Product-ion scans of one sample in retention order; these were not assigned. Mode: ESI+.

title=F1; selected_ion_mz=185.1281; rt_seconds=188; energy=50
51.987 <20> 58.943 <23> 59.073 <48> 116.972 <69> 117.980 <100>
140.996 <42> 152.018 <21> 185.129 <49>

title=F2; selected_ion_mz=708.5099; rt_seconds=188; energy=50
327.079 <73> 383.143 <97> 417.816 <38> 439.201 <76> 495.266 <88>
551.330 <100> 607.384 <52>

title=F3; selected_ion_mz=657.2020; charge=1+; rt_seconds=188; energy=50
124.638 <80> 152.584 <76> 304.531 <78> 336.047 <84> 533.416 <100>

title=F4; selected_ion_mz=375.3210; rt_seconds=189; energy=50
66.112 <100> 70.048 <91> 136.194 <100> 165.206 <96>

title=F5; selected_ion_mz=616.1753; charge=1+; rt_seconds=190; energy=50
468.101 <5> 481.111 <3> 482.118 <8> 483.125 <16> 496.132 <4>
497.141 <48> 498.149 <82> 557.162 <83> 616.175 <100>

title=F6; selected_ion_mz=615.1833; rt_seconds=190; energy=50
186.923 <19> 201.988 <18> 496.152 <79> 497.154 <100> 556.168 <90>
615.181 <97>

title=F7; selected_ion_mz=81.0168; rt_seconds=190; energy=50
63.006 <14> 65.994 <22> 81.017 <100>

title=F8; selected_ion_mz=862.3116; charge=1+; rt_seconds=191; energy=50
483.127 <11> 497.143 <28> 498.149 <55> 541.484 <4> 557.162 <84>
616.175 <100> 616.301 <6>

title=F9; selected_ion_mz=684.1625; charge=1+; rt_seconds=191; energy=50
99.226 <82> 246.431 <100> 250.913 <75>

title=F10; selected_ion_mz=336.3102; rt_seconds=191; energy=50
59.149 <100> 62.618 <87> 74.241 <88> 114.572 <89> 151.712 <98>
260.863 <93>

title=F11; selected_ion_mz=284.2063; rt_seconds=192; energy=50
60.374 <89> 79.496 <84> 119.790 <100> 120.007 <90> 141.030 <97>

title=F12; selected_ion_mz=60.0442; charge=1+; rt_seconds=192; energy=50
42.034 <1> 43.018 <36> 44.049 <2> 45.057 <2> 60.044 <100>

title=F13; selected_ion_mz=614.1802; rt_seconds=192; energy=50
94.873 <7> 98.997 <8> 186.228 <7> 237.894 <7> 357.743 <7>
449.007 <7> 480.126 <11> 481.134 <15> 495.147 <62> 496.154 <91>
555.165 <72> 614.180 <100>

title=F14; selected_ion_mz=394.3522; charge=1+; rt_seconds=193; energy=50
58.381 <36> 62.488 <37> 78.666 <35> 83.734 <33> 89.599 <35>
94.966 <36> 134.097 <43> 144.454 <44> 169.656 <39> 394.348 <100>

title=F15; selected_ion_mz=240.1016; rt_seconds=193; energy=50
57.854 <11> 89.059 <14> 129.198 <11> 161.576 <12> 193.676 <11>
240.102 <100>

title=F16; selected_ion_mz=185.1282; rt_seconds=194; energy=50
45.908 <23> 50.042 <25> 58.065 <25> 58.943 <27> 59.073 <48>
84.093 <21> 103.013 <21> 116.972 <75> 117.979 <100> 139.988 <33>
185.128 <50>

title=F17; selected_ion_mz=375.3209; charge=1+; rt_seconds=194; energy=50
71.117 <100> 81.487 <87> 102.263 <100> 187.655 <88>

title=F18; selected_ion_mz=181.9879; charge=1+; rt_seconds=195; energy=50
55.735 <82> 55.910 <92> 61.924 <84> 69.170 <85> 74.440 <86>
94.624 <100> 128.648 <76> 139.963 <82> 142.594 <89>

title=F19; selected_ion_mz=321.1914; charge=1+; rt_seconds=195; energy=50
50.244 <82> 78.365 <84> 89.118 <86> 103.548 <100> 103.584 <83>
311.276 <92>

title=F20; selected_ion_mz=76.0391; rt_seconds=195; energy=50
42.970 <43> 52.514 <42> 56.254 <49> 76.039 <100>

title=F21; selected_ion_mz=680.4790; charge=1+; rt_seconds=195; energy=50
77.076 <100> 89.713 <90> 94.699 <85> 94.836 <98> 370.646 <91>
419.601 <96>

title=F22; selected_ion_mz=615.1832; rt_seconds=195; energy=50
166.091 <15> 191.187 <16> 291.221 <18> 329.068 <16> 397.736 <16>
496.152 <49> 497.160 <78> 556.172 <71> 615.179 <100>

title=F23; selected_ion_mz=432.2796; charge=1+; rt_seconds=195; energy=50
52.763 <86> 54.661 <97> 69.868 <86> 354.958 <85> 413.900 <100>

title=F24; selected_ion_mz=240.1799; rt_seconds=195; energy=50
81.937 <100> 93.978 <82> 236.952 <84>

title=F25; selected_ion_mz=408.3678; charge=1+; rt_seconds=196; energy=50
57.070 <92> 66.946 <94> 89.060 <100> 356.326 <100>

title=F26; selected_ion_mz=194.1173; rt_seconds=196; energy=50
58.065 <50> 95.100 <18> 107.049 <22> 135.044 <100> 194.118 <79>

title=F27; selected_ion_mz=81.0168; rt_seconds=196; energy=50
42.034 <16> 65.993 <22> 74.615 <19> 81.017 <100>

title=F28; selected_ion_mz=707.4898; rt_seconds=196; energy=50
106.648 <74> 130.546 <79> 183.509 <68> 307.539 <78> 389.470 <85>
519.552 <80> 534.157 <100>

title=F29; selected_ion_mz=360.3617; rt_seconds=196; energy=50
58.065 <38> 91.054 <100> 227.766 <35> 239.858 <35> 336.363 <31>
360.365 <81>

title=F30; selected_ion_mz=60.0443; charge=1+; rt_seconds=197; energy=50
42.034 <1> 43.018 <36> 44.049 <5> 45.057 <4> 60.044 <100>

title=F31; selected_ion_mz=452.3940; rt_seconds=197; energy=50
79.335 <87> 89.060 <100> 120.334 <81> 240.212 <82> 273.018 <80>

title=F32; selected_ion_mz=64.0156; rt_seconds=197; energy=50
44.828 <100> 55.006 <90>

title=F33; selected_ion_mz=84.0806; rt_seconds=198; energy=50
42.034 <100>

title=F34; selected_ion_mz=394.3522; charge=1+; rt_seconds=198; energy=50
56.674 <68> 57.366 <69> 83.371 <65> 121.150 <69> 124.460 <62>
394.346 <100>

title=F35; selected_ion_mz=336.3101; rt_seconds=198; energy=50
65.028 <100> 80.924 <80> 153.992 <75> 167.568 <77> 191.556 <74>

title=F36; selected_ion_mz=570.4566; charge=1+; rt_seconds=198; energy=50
63.106 <55> 64.147 <50> 70.006 <50> 89.059 <100> 91.322 <46>
94.347 <58> 154.362 <53> 154.379 <54> 222.295 <66> 465.195 <54>

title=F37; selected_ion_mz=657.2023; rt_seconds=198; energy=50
88.737 <100> 101.855 <96> 118.463 <99> 129.932 <100> 148.542 <95>

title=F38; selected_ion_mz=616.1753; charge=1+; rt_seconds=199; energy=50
468.102 <6> 469.111 <3> 482.118 <9> 483.127 <15> 496.135 <4>
497.142 <53> 498.150 <84> 557.163 <77> 616.175 <100>

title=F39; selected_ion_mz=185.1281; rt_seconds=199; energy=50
52.960 <22> 58.065 <30> 59.073 <31> 116.972 <79> 117.980 <100>
139.988 <46> 140.996 <40> 141.982 <20> 185.128 <57>

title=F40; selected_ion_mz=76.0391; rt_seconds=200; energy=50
72.431 <62> 76.039 <100>

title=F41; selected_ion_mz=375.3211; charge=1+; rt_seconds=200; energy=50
53.292 <100> 61.075 <77> 101.665 <89> 340.592 <82>

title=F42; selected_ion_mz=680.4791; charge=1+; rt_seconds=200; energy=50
73.810 <100> 80.416 <97> 217.526 <79> 250.186 <77>

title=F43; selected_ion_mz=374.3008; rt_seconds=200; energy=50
60.968 <67> 61.617 <68> 94.344 <68> 94.353 <100> 105.895 <79>
113.196 <82> 293.899 <77>

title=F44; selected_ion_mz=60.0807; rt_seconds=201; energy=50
42.034 <3> 43.018 <65> 44.049 <10> 45.057 <7> 60.081 <100>

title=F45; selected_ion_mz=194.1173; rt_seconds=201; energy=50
58.065 <29> 71.065 <15> 107.050 <22> 135.044 <100> 194.118 <62>

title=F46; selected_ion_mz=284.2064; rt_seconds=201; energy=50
59.043 <75> 71.987 <100> 85.990 <90> 104.058 <87>

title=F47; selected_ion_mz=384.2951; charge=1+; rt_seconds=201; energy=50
50.377 <83> 71.070 <82> 114.747 <91> 276.951 <100>

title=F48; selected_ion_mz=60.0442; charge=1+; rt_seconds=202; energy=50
42.034 <2> 43.018 <38> 44.049 <7> 45.057 <5> 60.044 <100>

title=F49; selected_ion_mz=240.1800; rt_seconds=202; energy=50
80.664 <82> 114.697 <100> 153.329 <85> 153.663 <99>

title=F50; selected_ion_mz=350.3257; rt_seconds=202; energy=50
52.842 <93> 54.431 <94> 63.047 <94> 67.759 <90> 71.593 <96>
92.847 <99> 302.249 <100>

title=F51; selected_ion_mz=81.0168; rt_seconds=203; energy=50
65.994 <20> 81.017 <100>

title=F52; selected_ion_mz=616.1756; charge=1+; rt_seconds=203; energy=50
468.101 <5> 481.112 <3> 482.117 <7> 483.126 <13> 496.134 <3>
497.142 <41> 498.150 <67> 557.163 <66> 616.176 <100>

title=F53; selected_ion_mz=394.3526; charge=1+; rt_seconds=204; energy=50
66.240 <73> 70.140 <60> 70.632 <62> 78.209 <63> 82.891 <78>
89.060 <100> 106.395 <63> 139.687 <64> 274.804 <72>

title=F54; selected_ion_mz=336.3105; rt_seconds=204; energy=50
92.400 <73> 94.172 <83> 135.555 <100> 137.233 <84>

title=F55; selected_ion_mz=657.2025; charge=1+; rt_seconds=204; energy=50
81.819 <76> 92.747 <81> 186.491 <100> 240.083 <76> 340.583 <78>
440.855 <91>

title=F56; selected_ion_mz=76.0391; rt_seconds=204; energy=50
56.780 <52> 63.201 <49> 76.039 <100>

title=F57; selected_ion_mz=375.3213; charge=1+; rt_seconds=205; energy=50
64.195 <94> 90.802 <100>

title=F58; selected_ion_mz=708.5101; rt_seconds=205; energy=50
196.145 <17> 290.195 <15> 317.014 <16> 327.079 <84> 383.140 <57>
439.205 <47> 495.268 <84> 551.331 <100>

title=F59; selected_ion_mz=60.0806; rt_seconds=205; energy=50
42.034 <3> 43.018 <74> 44.049 <11> 45.057 <7> 60.081 <100>

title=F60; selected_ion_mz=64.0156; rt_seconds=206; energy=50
44.358 <85> 44.701 <90> 52.286 <88> 52.675 <100>

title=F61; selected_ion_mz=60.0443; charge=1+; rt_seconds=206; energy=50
42.034 <2> 43.018 <38> 44.049 <5> 45.057 <3> 60.044 <100>

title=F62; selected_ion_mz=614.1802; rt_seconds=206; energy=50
83.963 <9> 120.942 <8> 217.133 <10> 435.723 <9> 495.145 <40>
496.155 <72> 535.134 <9> 555.168 <77> 614.179 <100>

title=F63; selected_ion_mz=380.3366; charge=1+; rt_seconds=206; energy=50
53.135 <93> 98.371 <92> 128.617 <97> 159.927 <95> 209.382 <98>
256.705 <100>

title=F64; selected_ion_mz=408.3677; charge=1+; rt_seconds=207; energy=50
60.570 <100> 95.228 <98> 98.937 <97>

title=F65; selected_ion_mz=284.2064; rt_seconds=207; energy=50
64.359 <98> 68.406 <96> 77.239 <87> 86.446 <92> 119.281 <100>
139.600 <99>

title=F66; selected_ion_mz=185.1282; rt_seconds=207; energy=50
99.969 <33> 116.972 <63> 117.980 <100> 139.988 <43> 140.996 <32>

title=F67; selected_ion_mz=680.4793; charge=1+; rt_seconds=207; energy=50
265.104 <100> 421.420 <80> 457.946 <81> 474.379 <91>

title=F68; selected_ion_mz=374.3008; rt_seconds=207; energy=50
74.478 <87> 82.272 <88> 83.403 <92> 106.026 <95> 286.225 <97>
298.296 <100>

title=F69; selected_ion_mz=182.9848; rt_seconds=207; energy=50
71.343 <79> 76.941 <89> 90.461 <89> 113.964 <100> 163.667 <82>

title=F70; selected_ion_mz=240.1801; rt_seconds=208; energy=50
57.005 <73> 81.878 <100> 114.532 <85> 137.333 <86> 165.398 <81>
189.210 <73>

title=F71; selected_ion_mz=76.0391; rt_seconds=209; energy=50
53.559 <41> 63.630 <41> 72.844 <41> 74.531 <41> 76.039 <100>

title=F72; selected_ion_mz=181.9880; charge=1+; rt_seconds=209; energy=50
53.387 <90> 121.974 <100> 132.231 <99>

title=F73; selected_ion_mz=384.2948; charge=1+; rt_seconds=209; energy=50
59.049 <84> 64.530 <95> 69.231 <82> 79.449 <91> 94.217 <86>
257.507 <100>

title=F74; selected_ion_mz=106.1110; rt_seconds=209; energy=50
46.037 <6> 49.317 <5> 60.081 <14> 97.446 <6> 106.112 <100>

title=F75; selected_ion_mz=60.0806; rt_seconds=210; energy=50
42.034 <3> 43.018 <100> 44.049 <6> 45.057 <4> 60.081 <59>

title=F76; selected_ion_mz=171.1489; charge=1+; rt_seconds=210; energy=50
42.030 <25> 46.065 <100> 55.054 <39> 72.045 <91> 83.086 <34>
89.071 <63> 147.193 <24> 171.151 <51>

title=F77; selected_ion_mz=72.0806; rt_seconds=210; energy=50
44.049 <27> 72.081 <100>

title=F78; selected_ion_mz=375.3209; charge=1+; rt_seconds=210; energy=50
54.754 <99> 81.505 <100> 85.741 <92> 138.171 <91>

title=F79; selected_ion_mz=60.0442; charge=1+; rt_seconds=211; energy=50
42.034 <1> 43.018 <36> 44.049 <2> 45.057 <1> 60.044 <100>

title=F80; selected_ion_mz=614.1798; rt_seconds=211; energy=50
161.846 <12> 179.915 <14> 212.749 <11> 280.900 <11> 495.146 <43>
496.153 <71> 555.167 <58> 614.179 <100>

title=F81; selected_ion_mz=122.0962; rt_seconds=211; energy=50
54.498 <5> 122.096 <100>

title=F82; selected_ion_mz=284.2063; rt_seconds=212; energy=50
51.672 <83> 58.469 <100> 65.231 <88> 94.531 <92> 137.792 <89>

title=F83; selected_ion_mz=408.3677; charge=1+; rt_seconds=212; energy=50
50.454 <86> 59.789 <88> 69.647 <95> 74.311 <85> 78.559 <89>
81.777 <90> 151.427 <100> 165.737 <88> 233.801 <92>

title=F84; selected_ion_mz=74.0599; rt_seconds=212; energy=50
41.961 <6> 43.018 <8> 46.065 <100> 57.070 <10> 74.060 <21>

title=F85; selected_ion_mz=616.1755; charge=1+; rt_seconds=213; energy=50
467.097 <3> 468.102 <7> 481.109 <3> 482.118 <8> 483.127 <15>
496.135 <5> 497.141 <53> 498.149 <81> 557.162 <84> 616.176 <100>

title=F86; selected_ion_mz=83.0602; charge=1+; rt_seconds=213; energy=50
42.034 <100> 83.060 <17>

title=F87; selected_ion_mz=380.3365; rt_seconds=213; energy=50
58.088 <100> 103.021 <91> 187.802 <94> 196.794 <92>

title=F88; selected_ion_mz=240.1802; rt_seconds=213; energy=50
60.071 <100> 77.766 <94> 86.767 <94>

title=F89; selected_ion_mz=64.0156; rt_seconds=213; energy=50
57.438 <100>

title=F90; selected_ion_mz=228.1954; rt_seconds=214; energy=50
95.086 <100>

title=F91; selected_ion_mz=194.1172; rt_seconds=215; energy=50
56.904 <27> 100.045 <24> 135.044 <100> 194.117 <57>

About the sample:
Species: Homo sapiens (uninfected)
MS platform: Thermo Orbitrap Exploris 240
Time: 8 h
Material: red blood cells
Dose: 41 µM
Health: uninfected
Sample: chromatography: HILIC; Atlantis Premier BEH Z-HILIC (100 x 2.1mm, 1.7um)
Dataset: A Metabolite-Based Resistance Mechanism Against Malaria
